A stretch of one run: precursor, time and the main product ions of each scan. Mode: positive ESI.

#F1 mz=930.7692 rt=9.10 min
293.2087 2
577.5148 5
599.5030 4
601.5193 3
603.5286 7
631.4912 17
639.4978 2
872.7117 2
879.7404 18
895.7432 5
913.7523 4
914.7747 12
919.5321 3
919.6271 2
919.7339 100
930.7772 39

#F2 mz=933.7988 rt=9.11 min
184.0738 4
293.2108 9
577.5320 4
599.4965 4
603.5351 22
629.4760 6
631.4906 61
633.5104 7
639.5021 4
846.7041 6
879.7404 25
895.7346 11
910.7031 4
910.7324 4
913.7386 9
914.7657 11
919.7336 100
920.7232 3
930.5124 5
930.5577 5
930.6713 8
930.7726 87

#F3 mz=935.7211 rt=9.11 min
597.4810 2
603.5380 8
631.4903 14
633.5046 2
639.4951 3
846.6943 3
879.7267 3
879.7507 8
913.7610 4
914.7822 6
917.5141 3
918.7211 3
919.6721 3
919.7358 33
930.7739 31
931.5706 3
933.5693 3
933.6440 3
933.7090 31
933.7697 3
933.8018 14
935.7272 100

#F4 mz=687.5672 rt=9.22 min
239.2352 2
319.2247 2
355.2836 3
369.3496 12
370.3582 2
383.3172 57
387.3616 2
411.3459 31
414.3576 2
439.3788 14
467.4102 18
495.4395 50
523.4714 37
551.5032 17
579.5285 3
671.5756 9
684.6115 100
687.5655 40

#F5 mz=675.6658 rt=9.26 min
360.3510 55
638.5792 4
640.6260 100
641.6895 9
641.9124 5
642.0695 5
642.1099 4
642.2787 14
642.4764 9
642.6666 6
642.8782 4
658.6385 6
675.6628 13

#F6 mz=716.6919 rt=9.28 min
59.0623 29
640.6254 2
680.6199 13
703.5683 9
703.6956 100
716.6900 76

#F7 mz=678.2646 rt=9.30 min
360.3513 17
361.3553 23
362.3573 8
363.3598 2
640.6293 3
641.6306 100
642.6343 57
643.6381 78

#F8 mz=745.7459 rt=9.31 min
88.0767 5
88.1125 28
184.0707 3
303.2293 3
367.3341 41
369.3503 100
370.3539 6
371.3570 3
385.3449 3
439.3784 4
509.4565 3
537.4865 7
643.6343 5
644.6396 5
671.5717 23
679.6139 24
698.6123 27
706.5277 3
706.6089 18
706.6564 5
706.7018 5
745.7418 34

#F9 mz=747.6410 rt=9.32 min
59.0626 19
88.1116 9
184.0737 9
367.3385 35
369.3504 92
383.3568 9
425.3682 9
439.3857 8
537.4909 16
643.6365 6
644.6458 12
671.5802 30
679.6116 18
698.6202 25
698.6413 10
706.5836 10
706.6163 12
745.5877 6
745.6285 52
745.7079 19
745.7382 56
747.6389 100

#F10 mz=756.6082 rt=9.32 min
184.0723 4
337.2419 3
355.2495 10
367.3347 4
369.3491 9
373.2630 6
641.6311 2
679.6082 2
687.6285 3
696.5826 29
698.6219 2
706.6151 2
714.6013 4
745.6295 8
745.7112 5
745.7415 7
747.5527 2
747.6282 17
747.6712 2
747.7127 2
747.7351 5
756.6053 100

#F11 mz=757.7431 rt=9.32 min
100.1115 12
184.0723 27
355.2504 45
356.2519 9
369.3546 10
373.2617 36
374.2592 5
397.2917 9
696.5848 100
697.5945 29
698.5997 10
706.6152 7
711.5806 6
714.5864 10
745.6296 15
745.7026 4
745.7358 15
746.6063 8
747.6041 6
747.6359 23
747.7208 11
757.7456 39

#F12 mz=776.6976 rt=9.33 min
88.1121 7
184.0727 20
355.2497 17
356.2594 6
360.3502 6
369.3556 9
373.2655 12
374.2644 5
415.3027 4
640.6264 14
680.6218 4
696.5860 36
697.5909 34
745.6132 5
745.7291 5
747.6385 8
756.5464 12
756.6027 100
757.5531 15
757.6114 86
757.7499 31
758.5675 43

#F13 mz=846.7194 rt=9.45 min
161.1322 1
184.0725 6
225.0425 1
239.0935 2
240.0940 1
243.2070 1
295.1008 2
299.0605 1
301.2178 1
319.2258 4
369.1212 2
369.3509 23
542.4883 1
589.4904 1
590.4875 2
687.5658 17
758.5674 1
759.5671 6
788.6140 3
830.2690 1
846.7166 100

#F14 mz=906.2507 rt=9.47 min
184.0721 7
239.0936 4
299.0630 3
355.0701 8
359.0262 3
429.0861 10
542.4949 3
579.5369 2
603.5342 2
759.5720 10
788.6071 3
846.2776 2
846.5065 2
846.5712 6
846.7200 100
847.2893 7
871.7650 5
889.7825 2
906.2567 59

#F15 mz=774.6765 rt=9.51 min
88.1123 13
184.0719 2
750.5557 2
750.6727 28
756.5463 1
774.6711 100

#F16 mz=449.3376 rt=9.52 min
59.0631 100
149.1317 7
179.1432 10
277.2194 28
295.2253 19
449.3366 64

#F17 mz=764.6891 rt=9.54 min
102.1278 4
184.0722 24
685.5489 3
721.6229 19
758.5685 100
764.6871 17

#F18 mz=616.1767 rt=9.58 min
413.2701 15
436.3477 5
478.3864 66
557.1631 10
616.1740 100

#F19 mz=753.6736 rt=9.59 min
59.0631 12
88.1119 3
369.3524 3
411.3415 3
439.3718 14
523.4855 5
551.5048 17
579.5334 3
616.1736 4
712.5590 4
712.6379 35
712.6741 3
717.5995 100
717.7139 7
740.5055 4
740.5598 6
740.6041 14
740.6710 44
753.6688 33

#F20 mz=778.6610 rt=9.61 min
149.0227 100
167.0316 8
191.0671 2
209.0799 2
239.0576 2
255.0533 3
261.1454 2
271.0533 3
279.1562 5
391.2856 20
491.3391 4
507.3372 2
731.5815 3
743.6241 21
761.6189 2
761.6428 5
778.6575 18

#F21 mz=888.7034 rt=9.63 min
337.2732 4
543.4384 7
567.4405 9
573.4902 5
575.4999 8
577.5151 9
589.4820 4
591.4952 10
597.4861 9
599.5022 17
601.5146 3
615.4984 10
623.5021 7
786.5945 4
787.6038 21
847.6789 11
847.7318 3
864.6440 6
864.7036 100
871.6791 4
871.7343 8
888.7125 61

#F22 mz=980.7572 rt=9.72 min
291.2312 11
355.0678 2
429.0877 2
573.4792 3
577.5128 2
579.5272 3
652.5406 2
655.4916 10
810.5962 4
840.7057 8
845.6680 21
845.7294 3
859.7823 2
894.6169 3
894.6668 3
894.7442 27
895.6741 10
911.6525 21
911.7316 14
911.7997 8
963.7259 100
980.7502 34

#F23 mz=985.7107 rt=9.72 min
291.2327 13
299.0652 2
347.2560 4
429.0884 3
504.1080 2
655.4889 14
840.7148 6
845.6599 10
845.7383 2
894.6592 2
894.7463 11
895.6915 5
911.6461 11
911.7156 5
911.7594 2
911.7958 2
963.7230 100
980.2741 2
980.7589 28
981.2796 14
985.7073 78

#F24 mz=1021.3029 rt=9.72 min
291.2315 4
655.4927 8
677.4763 3
845.6566 4
894.7443 5
911.6690 8
911.7476 3
911.8202 3
963.7248 43
980.7555 8
980.7990 3
981.2773 8
985.5107 3
985.7067 100
985.8387 4
1021.2999 6

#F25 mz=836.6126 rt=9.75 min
184.0724 14
517.4229 4
519.4396 38
521.4553 5
545.4550 9
547.4697 7
571.4673 5
573.4854 7
599.5037 18
601.5188 9
799.6815 12
810.5967 2
816.7057 100
836.6153 67

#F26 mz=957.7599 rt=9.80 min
337.2744 5
597.4834 6
621.4875 28
623.5021 18
645.4836 6
647.5043 5
921.6824 2
925.7320 8
942.7507 100
957.7635 7

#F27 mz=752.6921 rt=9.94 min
88.1121 12
88.1233 3
498.1548 3
557.1650 23
616.1809 100
616.4532 9
616.4760 2
676.2502 2

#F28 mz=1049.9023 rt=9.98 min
184.0727 16
623.5029 3
769.6589 1
949.7263 67
950.7333 1
951.7397 3
964.7162 2
964.8313 32
965.6964 6
1009.6913 6
1009.7918 11
1010.6838 2
1049.8975 100

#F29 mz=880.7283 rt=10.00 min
197.0796 2
263.2360 3
571.4723 2
573.4861 100
575.5009 2
599.5010 67
853.7242 16
862.7946 3
863.6914 2
870.7509 25
880.7172 9

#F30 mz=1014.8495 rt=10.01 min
88.1121 16
925.6635 1
972.7923 8
985.7025 2
985.7914 72
1014.8442 100

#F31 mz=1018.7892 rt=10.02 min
671.5013 4
673.5128 3
697.5138 3
985.7921 21
1014.8441 100
1014.9385 2
1018.7833 51

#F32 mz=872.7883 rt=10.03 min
263.2366 3
264.2391 2
572.4756 4
573.4860 32
574.4911 97
575.4941 100
576.5049 5
577.5084 4
599.5016 17
600.5070 60
601.5106 73
602.5217 2
603.5219 3
837.7226 5
854.7303 2
855.7336 63
869.9625 4

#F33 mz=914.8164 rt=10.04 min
88.1124 14
601.5178 2
603.5338 22
882.7494 3
897.7508 3
911.7780 70
914.8083 100

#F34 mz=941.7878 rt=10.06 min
88.1124 100
89.1157 9
577.5173 25
578.5206 14
599.5013 5
667.5268 3
923.7717 3

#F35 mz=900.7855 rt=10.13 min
535.4716 1
559.4700 1
561.4874 1
573.4854 1
575.4982 2
576.4979 1
577.5059 1
599.4968 2
600.5017 4
601.5076 9
602.5131 10
603.5152 8
604.5261 2
605.5281 1
621.4835 1
628.5293 1
832.5792 1
832.7367 6
865.7408 1
882.7542 1
883.7512 10
900.7830 100

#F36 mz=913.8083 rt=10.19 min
59.0625 8
561.4847 17
563.5008 12
575.5021 4
587.5005 6
601.5208 4
609.4869 4
611.5013 5
623.4996 3
635.5032 3
649.5187 6
812.6085 2
890.8282 4
891.7420 7
901.7175 18
908.7658 100

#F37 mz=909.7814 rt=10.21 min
264.2662 3
561.4853 6
563.5026 5
564.5041 5
573.4854 8
575.5024 13
580.8293 9
581.8425 4
585.4856 10
587.5027 35
589.5167 7
599.5022 19
601.5178 15
612.8823 5
625.5150 4
866.8313 6
867.7401 15
884.7631 100
885.2862 11
891.8318 21
892.7516 4
909.7704 64

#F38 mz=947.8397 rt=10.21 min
203.1792 7
269.2264 6
287.2370 7
288.2396 3
337.2724 4
339.2901 16
340.2928 7
599.5040 5
600.5055 5
601.5167 28
602.5207 8
623.5023 12
624.5066 7
625.5184 64
626.5223 100
627.5328 3
647.5021 6
648.5063 12
650.5214 3
905.7600 3
930.7611 29
944.7394 5

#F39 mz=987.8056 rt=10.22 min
59.0619 2
647.4946 2
927.6945 4
934.7905 2
947.7758 3
951.7430 100
963.8054 61
987.8138 24

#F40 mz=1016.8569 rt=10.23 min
88.1129 5
649.5162 33
651.5330 13
697.5225 3
699.5328 3
951.7374 4
963.8173 3
979.7702 6
987.8185 3
996.7991 100
996.9399 4
1016.8587 19

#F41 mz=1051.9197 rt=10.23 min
184.0727 18
649.5176 5
651.5339 2
767.6398 1
769.6594 2
795.6666 1
951.7419 1
979.7899 1
996.7986 20
996.9556 1
1016.8598 6
1051.9111 100

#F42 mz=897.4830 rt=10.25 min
203.1788 5
269.2252 6
287.2359 9
313.2732 8
337.2725 6
549.4858 19
550.4886 19
575.5016 100
576.5049 96
577.5153 5
578.5201 5
597.4858 5
598.4882 5
599.5014 16
600.5048 18
623.5013 23
624.5053 31
625.5177 5
626.5217 7
879.7354 6
880.7451 39
894.8831 5

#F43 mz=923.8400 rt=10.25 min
203.1784 5
269.2253 5
287.2357 8
288.2390 4
337.2722 6
339.2882 7
340.2913 4
575.5010 17
576.5045 27
599.4995 6
601.5154 75
602.5189 100
604.5338 4
623.5013 18
624.5048 37
625.5168 16
626.5203 32
650.5194 6
652.5352 4
888.7467 5
906.7579 51
920.8239 5

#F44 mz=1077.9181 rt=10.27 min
184.0716 14
942.8448 100
1077.9271 68

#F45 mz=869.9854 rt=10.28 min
184.0571 7
184.0726 14
523.4816 8
549.5144 16
577.5026 13
577.5467 4
782.5676 100
853.7261 5

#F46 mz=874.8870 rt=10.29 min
263.2358 3
264.2396 3
573.4853 7
574.4891 23
575.4979 55
576.5038 96
577.5072 100
578.5182 12
579.5229 11
599.5007 15
600.5045 60
601.5083 76
602.5199 20
603.5227 24
839.7346 6
856.7407 2
857.7466 65
871.9671 5

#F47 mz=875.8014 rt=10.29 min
263.2346 3
573.4838 3
574.4887 12
575.4954 34
576.5031 72
577.5084 100
578.5126 63
579.5220 11
580.5253 7
599.4991 6
600.5045 30
601.5081 60
602.5135 51
603.5235 17
604.5264 12
840.7399 5
857.7470 7
858.7499 49
872.9639 4

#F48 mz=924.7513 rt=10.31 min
313.2537 7
314.2581 7
575.5016 35
576.5054 100
577.5094 94
578.5204 30
579.5234 26
599.5015 24
601.5173 55
602.5209 12
603.5233 13
624.5042 10
625.5152 65
626.5203 15
627.5314 90
650.5202 23
651.5238 30
653.5418 6
879.7269 14
889.7579 9
907.7679 98
921.8234 9

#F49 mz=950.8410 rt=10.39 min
297.2570 4
315.2673 8
337.2731 4
339.2887 7
599.5016 5
601.5176 100
602.5209 8
603.5270 13
604.5351 8
605.5389 7
625.5162 6
626.5193 5
627.5284 18
628.5361 8
629.5386 9
650.5181 4
651.5323 85
653.5485 70
912.7990 11
915.7761 7
933.7870 94
947.7621 6

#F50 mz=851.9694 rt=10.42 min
525.4779 2
549.4854 9
550.4896 34
551.4930 57
552.4980 51
553.5077 26
554.5098 17
575.5020 9
576.5047 43
577.5087 98
578.5132 100
579.5234 41
580.5265 31
604.5333 3
605.5399 8
606.5412 9
824.7573 24
834.7526 5
849.0549 3

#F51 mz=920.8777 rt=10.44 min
88.1123 6
612.8841 5
613.8903 65
614.8935 100
615.8961 64
616.8983 30
918.3553 6
919.3533 21

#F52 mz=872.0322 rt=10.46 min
369.3510 14
527.4769 3
545.4867 2
575.5009 9
577.5144 9
599.5043 2
601.5154 31
688.6040 2
839.7476 8
857.7552 100

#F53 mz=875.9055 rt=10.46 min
239.2364 3
245.2258 2
263.2367 8
264.2401 3
265.2522 5
266.2556 2
313.2732 4
314.2760 2
339.2882 3
574.6631 2
575.4988 88
576.5024 98
577.5137 75
578.5172 83
600.5943 2
601.5145 90
602.5182 100
603.5334 22
604.5336 32
840.7486 7
858.7585 43
872.9805 8

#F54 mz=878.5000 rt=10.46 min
263.2358 3
264.2391 2
265.2514 4
266.2556 3
313.2724 2
339.2887 2
575.5001 48
576.5037 94
577.5137 65
578.5175 100
579.5214 28
580.5277 18
581.5278 8
601.5163 43
602.5197 88
603.5271 26
604.5303 40
605.5301 15
606.5435 3
858.7569 4
861.7698 5
875.7823 3

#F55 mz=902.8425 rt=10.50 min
263.2362 2
265.2510 2
369.3509 3
575.4963 2
576.5037 4
577.5128 8
578.5198 9
579.5231 8
600.5044 7
601.5151 39
602.5193 92
603.5231 100
604.5353 57
605.5381 58
627.5320 3
628.5358 10
629.5405 14
867.7673 5
885.7787 42
899.9096 4

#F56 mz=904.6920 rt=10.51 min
266.2552 2
576.5045 3
577.5132 6
578.5193 9
579.5231 9
580.5263 4
600.5063 5
601.5143 24
602.5197 68
603.5252 100
604.5311 80
605.5363 79
606.5434 22
607.5457 13
628.5366 6
629.5397 11
630.5463 5
631.5519 5
867.7698 2
885.7792 9
887.7846 16
902.8085 12

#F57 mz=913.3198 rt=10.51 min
577.5164 4
578.5178 4
591.5320 6
592.5353 6
602.5151 3
603.5234 6
604.5272 8
605.5343 7
606.5405 4
608.8574 21
609.8646 24
610.8700 19
611.8764 13
612.8835 7
613.5147 2
613.8860 3
614.5212 2
640.5342 3
887.7847 3
896.7792 4
904.8125 36
913.3182 100

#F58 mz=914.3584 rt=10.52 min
577.5150 3
578.5193 5
591.5301 7
592.5355 11
593.5386 3
608.8569 17
609.8633 90
610.8697 100
611.8763 73
612.8813 42
613.5172 3
613.8868 17
614.5199 4
614.8915 2
615.5264 3
626.5188 2
627.5234 2
640.5362 3
895.8580 2
896.7722 3
897.7742 3
912.7928 5

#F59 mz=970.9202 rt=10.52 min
88.1135 100
609.8666 22
610.8707 28
611.8772 20
612.8834 11
613.8851 5
914.3242 54
914.8060 14

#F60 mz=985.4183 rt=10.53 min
102.1283 18
103.1308 2
970.8762 100
985.4084 12

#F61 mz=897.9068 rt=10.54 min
184.0732 11
287.2373 9
369.3508 10
550.4987 20
551.4995 51
551.5253 12
575.5010 74
576.5058 73
577.5208 70
597.4940 11
598.4881 11
599.5049 98
600.5049 64
601.5170 71
624.5030 15
625.5178 47
626.5120 10
810.5944 100
811.6001 13
880.7488 71
881.7443 20
881.7661 35

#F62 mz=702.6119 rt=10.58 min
147.1154 3
161.1321 3
175.1481 4
217.2013 3
229.1893 3
243.2083 3
247.2386 2
259.2368 3
273.2581 5
287.2719 2
287.2940 2
313.2868 4
369.3498 100
370.3546 41
371.3587 58
372.3616 41
373.3654 6
381.3517 41
383.3658 3
579.5339 21
694.6295 33
702.6199 13

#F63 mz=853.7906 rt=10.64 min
369.3506 12
385.3049 2
551.5008 2
552.5049 9
553.5087 14
554.5114 13
577.5199 4
578.5195 18
579.5241 42
580.5275 34
673.5901 54
695.5706 1
853.7940 100

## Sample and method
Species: Mus musculus
Preparation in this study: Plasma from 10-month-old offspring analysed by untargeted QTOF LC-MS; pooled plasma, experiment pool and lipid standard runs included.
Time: 10 months
Material: plasma
Treatment: maternal Western diet plus BPA
Dataset: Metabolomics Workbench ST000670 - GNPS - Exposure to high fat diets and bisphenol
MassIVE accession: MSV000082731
